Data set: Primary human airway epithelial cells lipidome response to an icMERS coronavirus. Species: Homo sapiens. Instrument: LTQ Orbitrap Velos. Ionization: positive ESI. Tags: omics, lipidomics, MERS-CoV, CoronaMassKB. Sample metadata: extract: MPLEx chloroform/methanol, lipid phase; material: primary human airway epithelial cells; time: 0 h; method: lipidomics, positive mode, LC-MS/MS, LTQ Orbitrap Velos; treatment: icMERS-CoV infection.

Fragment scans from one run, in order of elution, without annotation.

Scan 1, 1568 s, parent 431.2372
413.3092:100 117.0514:80 237.1231:77 311.2982:67 320.9644:48 353.2432:45 309.1543:37 318.9515:35 207.1250:33 235.0988:32 335.1825:27 233.1249:24 343.0553:22 221.1089:21 193.0937:21 327.1161:20 325.3130:20 219.1765:19 205.2072:18 247.1371:17 313.2019:14 223.1154:13 105.1157:11 209.0887:11 414.3379:10 167.2092:9 295.1786:9 375.2725:8 231.1777:7 131.0981:7 395.3741:5 357.0775:5 211.1409:5 195.1153:5 293.2498:4 412.3466:4

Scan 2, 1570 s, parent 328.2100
267.2678:100 310.3102:23 310.3431:5 283.2821:4 282.2783:4 105.0335:3 210.0992:3 91.0542:2 105.0700:2

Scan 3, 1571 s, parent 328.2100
267.3284:100 310.3225:64 311.2457:12 282.3136:5 208.2599:3 210.2382:2

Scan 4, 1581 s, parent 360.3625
342.3307:100 343.2611:41 319.2024:4 215.2306:4 324.4011:3 325.3352:2

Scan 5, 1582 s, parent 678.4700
184.0294:100 661.4819:30 660.4277:8 491.3811:3 185.0844:3 505.2559:2 537.4971:2

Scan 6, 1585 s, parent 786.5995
184.0414:100 601.5781:17 768.4287:8 701.6342:7 769.5844:6 726.5939:5 728.6481:4 727.5997:3 504.4425:3 751.6692:3 522.3881:3

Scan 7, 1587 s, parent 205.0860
149.0345:100 187.1019:38 163.1344:25 109.1139:17 177.1875:13 159.1754:6 146.0925:5 147.0415:4 167.1310:4 121.1541:4 200.2024:3 201.1345:2 123.0866:2 163.9557:2

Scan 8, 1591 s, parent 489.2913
433.2729:100 471.4079:55 415.2858:15 472.3882:9 431.3651:8 470.6702:7 359.1614:7 453.2948:6 428.3516:5 210.2501:3 328.3264:3 443.4315:3 454.4319:3 434.1473:2 445.3379:2 401.1427:2

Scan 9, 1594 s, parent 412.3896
352.3177:100 227.0463:83 159.0804:70 394.3720:66 323.0194:60 325.9131:57 200.7811:52 288.1824:50 91.8820:49 257.3255:49

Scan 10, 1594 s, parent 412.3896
394.4055:100 352.3802:35 395.3511:33 371.1883:23 356.2563:20 354.2829:18 367.3645:15 353.3707:14 334.2906:13 366.3260:11 377.2950:10 309.3354:9 365.2401:8 254.7755:8 293.2369:8 273.0370:7 357.2052:7 306.6682:7 368.3222:7 335.1603:7 376.4266:6 308.3251:6 351.1877:6 300.2867:5 217.0139:5 314.3151:5 166.8954:5 208.1313:5 370.0623:5 207.2193:5 301.2534:5 337.1926:5 268.2746:4 195.1277:4 384.2719:4 328.3522:3

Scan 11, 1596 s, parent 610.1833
355.0694:100 285.0092:92 299.0612:51 221.0840:48 149.0446:46 239.0946:33 281.0507:26 400.9842:23 418.9950:18 344.9758:16 167.0551:13 266.9985:9 225.0427:8 371.2639:7 415.0363:7 353.2341:4 268.9782:4 184.0728:3 326.9657:3 359.0285:3 339.0377:2

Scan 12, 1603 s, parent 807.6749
551.4930:100 748.6417:92 789.6426:74 720.6925:54 790.5669:24 709.7454:20 747.6316:18 749.5505:15 624.6685:13 763.7899:10 772.6489:10 623.6686:10 786.5385:9 695.8499:9 693.6829:7 669.6036:7 719.5555:7 771.6603:7 622.6168:7 779.4840:7 722.3414:6 764.5729:6 583.4760:6 733.4923:6 775.4607:5 653.8090:5 537.3615:5 774.2623:5 702.7686:5 617.4758:5 525.3466:5 347.3182:5 602.5769:5 649.7087:5 505.4918:5 750.4940:4

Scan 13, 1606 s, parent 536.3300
395.3153:100 299.0612:41 415.0359:23 281.0506:21 149.0446:16 359.0277:7 167.0550:5 315.2375:5 344.9763:5 223.0633:4 221.0842:4 503.1071:3 117.0698:3 297.2268:3 341.0172:3 333.2484:3 239.0950:2 316.2401:2

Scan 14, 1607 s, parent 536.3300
395.3218:100 519.1771:30 503.1253:12 281.0313:7 279.1877:4 518.4837:4 396.1614:2

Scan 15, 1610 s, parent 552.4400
295.1964:100 296.2113:93 534.4488:32 535.2534:5 184.0157:5 491.2952:5 533.5034:4 313.1337:3 314.1382:3

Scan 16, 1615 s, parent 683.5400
429.0906:100 665.4405:34 627.3857:32 666.3511:28 341.0494:21 355.1357:19 647.5996:15 625.5613:13 628.3834:10 427.2222:8 585.5578:6 607.5852:6 369.2791:5 569.5812:5 624.4819:4 638.3975:4 648.4826:4 563.2925:3 445.1013:3 623.7414:3 430.0662:3 650.5560:3 559.4191:3 609.5627:3 560.5201:3 641.5074:3 221.0842:3 561.5024:3 371.1713:2 353.2632:2 622.7047:2 667.4283:2 608.6852:2 281.0901:2 564.2659:2 553.3762:2

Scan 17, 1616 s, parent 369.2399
351.3332:100 327.2589:19 295.1499:15 350.3349:14 333.2735:13 309.3374:12 281.0651:9 352.2550:9 310.2859:8 249.2608:7 323.1578:7 326.3828:6 307.2373:6 311.2740:6 313.2594:6 341.4020:6 247.1568:5 253.2597:5 255.2200:5 340.4004:4 325.2364:4 239.0367:4 297.2357:4 271.2461:4 265.1917:4 291.2873:4 305.2955:4 285.2534:3 299.1875:3 269.2495:3 123.0559:3 243.2013:3 215.2347:3 105.0948:3 151.0692:2 205.1743:2

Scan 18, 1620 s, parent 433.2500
235.1131:100 311.1720:59 415.3406:31 131.0213:12 193.0868:11 117.0244:10 320.9251:9 322.9387:8 416.3300:6 309.1426:6 313.2075:6 233.0820:4 105.0491:4 355.2218:3 235.9669:3 373.3090:3 359.2265:3 377.2247:3 414.6830:3 312.1663:3 398.2187:2 375.2950:2

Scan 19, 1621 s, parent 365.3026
347.3081:100 97.0373:17 329.3575:16 348.2310:13 307.2587:11 305.2276:11 123.1371:9 309.2307:8 323.3297:7 319.2914:6 291.2159:6 267.1716:6 221.2775:5 109.1401:5 337.3805:5 205.2598:5 207.0930:5 165.1378:4 287.2642:4 277.2601:4 137.1651:4 321.2374:4 239.2773:4 149.0995:4 253.1681:3 289.2328:3 233.2496:3 191.1993:3 261.2196:3 303.3115:3 195.1899:3 294.1675:3 213.2316:3 251.1768:3 247.2374:3 223.1931:3

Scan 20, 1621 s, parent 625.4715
313.2048:100 295.1941:77 625.4724:25 369.2310:17 331.2153:8 449.3753:5 387.2405:4 199.0213:3 117.0695:2 193.1012:2 339.2200:2 217.0316:2

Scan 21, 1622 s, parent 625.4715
295.1948:100 369.2449:52 449.4492:28 607.5272:20 505.3687:6 369.9081:4 567.4884:3 313.2608:3 608.4884:3 295.9953:3 387.3628:3 589.4537:3 503.3755:2 580.5365:2 351.3183:2

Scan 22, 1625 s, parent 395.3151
377.2525:100 354.1628:79 293.2584:23 395.3140:22 349.2760:19 321.2434:18 378.2857:17 335.3099:13 359.3864:10 339.2797:9 303.2678:7 151.1260:6 277.2848:6 275.2030:6 237.1281:6 331.2971:5 123.1045:5 307.1377:5 353.4276:4 351.2347:4 291.1917:4 165.1646:4 251.2013:4 109.1007:4 137.0679:4 333.3158:4 111.1123:3 273.2587:3 134.9862:3 219.1275:3 336.3052:3 149.1011:3 367.3877:3 209.0917:3 163.1280:3 297.3206:3

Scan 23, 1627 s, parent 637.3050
581.2417:100 525.1796:46 393.0854:19 637.3030:11 337.0230:10 184.0729:9 469.1169:5

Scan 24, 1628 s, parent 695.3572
695.3472:100 184.0732:26 557.4382:11 356.1033:8 276.1374:5 117.0698:4 506.3505:4 457.1952:4 146.9822:3 105.0333:3 277.1408:3 357.1058:3 271.3053:3 283.9651:2 364.3809:2 201.1462:2 415.1702:2 653.4305:2 140.0405:2 407.6548:2 542.9227:2 103.9659:2 542.9678:2 202.9694:2

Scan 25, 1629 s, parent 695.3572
677.5053:100 557.4953:39 676.4261:29 637.5361:22 635.5718:22 597.4358:20 678.4988:19 571.5612:19 367.2620:16 575.4727:16 365.2841:14 659.5443:14 636.6893:12 610.3656:10 336.7961:9 613.4602:9 356.1908:9 506.5758:9 276.1836:9 648.7513:8 619.3880:8 608.5334:8 651.6058:8 660.3260:8 649.5720:8 634.3600:8 184.0616:8 564.6359:7 384.2055:7 607.4659:7 505.5522:7 471.2710:7 455.2139:7 663.4347:6 558.3798:6 417.2636:6

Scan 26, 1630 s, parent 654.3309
637.4573:100 636.7037:28 596.5020:12 580.5986:7 635.7399:7 598.3264:6 581.5746:6 638.3560:4 618.4643:4 619.4387:4 594.4686:3 569.3486:3 578.5789:3 398.3070:3 534.2540:2 309.1950:2 564.6251:2 530.4086:2 487.3469:2 597.4177:2 552.3812:2

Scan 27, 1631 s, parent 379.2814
361.3023:100 362.1686:15 343.3921:10 319.2026:9 323.3103:9 321.3327:5 239.1018:5 333.3601:4 338.3822:4 265.2141:4 221.1992:4 308.3674:4 249.2309:3 337.3925:3 189.2077:3 351.2072:3 123.1644:3 295.3091:3 305.3303:3 279.2947:3 277.1965:3 207.1443:3 179.1237:3 151.1979:2 349.3852:2 195.2346:2 193.1963:2 219.1781:2 177.2096:2 335.2970:2 309.2864:2 235.2254:2

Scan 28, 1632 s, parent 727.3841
543.4006:100 544.4045:57 146.9815:30 667.3970:13 668.3978:10 543.4926:9 521.4161:6 184.0733:5 522.4189:4 544.4965:4 399.2798:2

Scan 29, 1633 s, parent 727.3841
667.4327:100 668.4674:48 543.4429:14 669.4518:9 709.5093:8 544.4740:7 628.6567:5 629.5808:4 708.6300:3 683.3740:3

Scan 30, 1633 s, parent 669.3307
613.2682:100 369.1819:96 557.2058:52 669.3303:46 313.1196:28 181.0256:16 283.1089:13 245.0932:7 501.1422:4 383.1983:3 339.1704:3 353.1877:3 189.0310:2 227.0465:2

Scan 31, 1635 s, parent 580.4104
496.4393:100 524.4348:23 562.3910:14 525.2864:12 534.4027:6 301.2340:6 497.3459:3 469.3141:3 439.3847:2 395.3694:2 512.4992:2

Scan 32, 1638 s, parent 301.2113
283.3221:100 284.2913:70 217.1986:24 240.2383:22 203.0897:13 273.1891:13 213.0705:13 241.1578:10 175.1885:9 181.0000:9 149.1688:8 259.1237:8 201.0775:8 231.2784:7 125.1338:7 171.0551:7 227.1967:7 265.2149:7 243.2389:7 173.0938:6 97.1035:5 163.1407:5 245.2113:5 189.1268:4 155.0945:4 191.2019:4 298.1277:4 156.1531:3 103.1032:3 197.1242:3 140.1072:3 113.0980:2

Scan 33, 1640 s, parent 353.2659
308.2598:100 335.3052:49 336.3223:42 151.0903:14 317.3348:13 109.0506:7 309.3045:7 165.1018:7 293.2536:7 123.0370:7 193.2277:6 191.1450:5 295.2121:5 233.2171:5 137.0433:4 297.2039:4 265.2576:3 211.1181:3 275.2502:3 97.0560:3 179.1229:3 311.2379:3 251.2344:3 334.3943:3 307.3466:2 195.1620:2 209.1439:2 205.1420:2

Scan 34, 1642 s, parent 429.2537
373.1751:100 341.0114:77 411.2846:66 318.9212:34 369.2362:31 309.2088:25 372.3047:19 351.2609:15 207.1259:14 412.3441:14 221.0872:13 325.2498:13 371.2977:13 385.0536:8 370.3497:8 209.0851:7 310.3475:7 311.2560:7 393.3245:6 358.8752:6 401.2685:6 307.2390:6 387.3459:6 383.3083:5 131.1539:5 346.2486:5 267.2457:5 327.2669:5 193.1967:5 117.0236:5 235.1710:5 345.1388:5 386.1810:4 145.0155:4 337.2776:4 323.3318:4

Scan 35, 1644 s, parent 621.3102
565.2848:100 603.4349:24 566.2462:8 561.4787:5 604.4124:5 480.5457:4 560.3243:4 563.4539:3 577.2765:2 612.9745:2 415.2145:2 591.6824:2 536.3365:2

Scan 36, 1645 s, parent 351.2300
333.3505:100 293.3119:63 109.0850:11 191.1280:9 334.3428:8 123.0561:8 207.2206:8 319.3918:8 323.4034:7 137.1494:7 165.1775:6 149.1458:6 291.3089:6 151.1818:5 239.2349:5 295.2818:5 273.2889:4 229.2797:4 305.3106:4 231.1754:4 167.0992:3 249.2907:3 179.1659:3 189.2309:3 281.2774:3 211.2115:3 225.1883:3 259.2657:3 235.2893:3 307.2856:3 247.1995:3 277.3259:3 294.1852:3 205.1945:3 121.0842:2 289.3148:2

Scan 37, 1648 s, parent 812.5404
725.6035:100 605.6307:97 207.9383:83 627.7012:55 714.6586:36 727.6796:18 184.0338:7 753.7102:6 715.3049:5 645.6890:5 454.2800:5 794.6074:4 754.6442:3 528.4024:3 606.5178:3 692.4022:3 530.4036:3 776.5121:2

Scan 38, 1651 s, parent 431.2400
413.3009:100 320.9147:65 237.1377:61 117.0592:58 353.1620:51 318.9424:41 311.2115:34 207.0947:27 343.0257:25 335.1703:24 221.1262:22 309.2542:22 209.0135:16 235.1067:16 219.1306:14 205.1320:13 193.0921:13 371.1482:13 325.1580:11 167.0617:10 247.2480:10 414.3336:10 327.2693:9 131.0961:9 233.1411:8 312.2785:8 375.2400:7 211.0988:7 283.1572:7 321.9439:7 223.1070:6 373.2376:6 395.3645:6 293.1387:6 313.2745:6 374.2044:5

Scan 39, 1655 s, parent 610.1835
355.0695:100 285.0091:26 221.0840:23 299.0611:22 239.0945:16 149.0446:15 281.0507:12 400.9839:9 415.0358:9 418.9946:8 167.0553:6 344.9761:5 266.9982:3 225.0424:2 489.0540:2

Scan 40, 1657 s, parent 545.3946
527.5598:100 528.3325:33 487.4136:32 485.3535:29 526.9178:24 387.2950:22 533.4709:13 351.2414:13 499.5100:13 486.3454:12 469.4131:12 471.4301:11 441.4793:11 513.3146:11 425.3291:10 461.2938:10 489.3628:10 428.5239:9 384.3225:9 427.2411:9 443.3689:9 509.4188:8 529.1561:8 283.1941:7 389.3328:7 536.9661:7 413.3619:7 483.2452:7 363.2207:7 449.2983:7 515.5087:7 358.4025:6 224.1262:6 488.3319:6 401.3062:6 501.4677:6
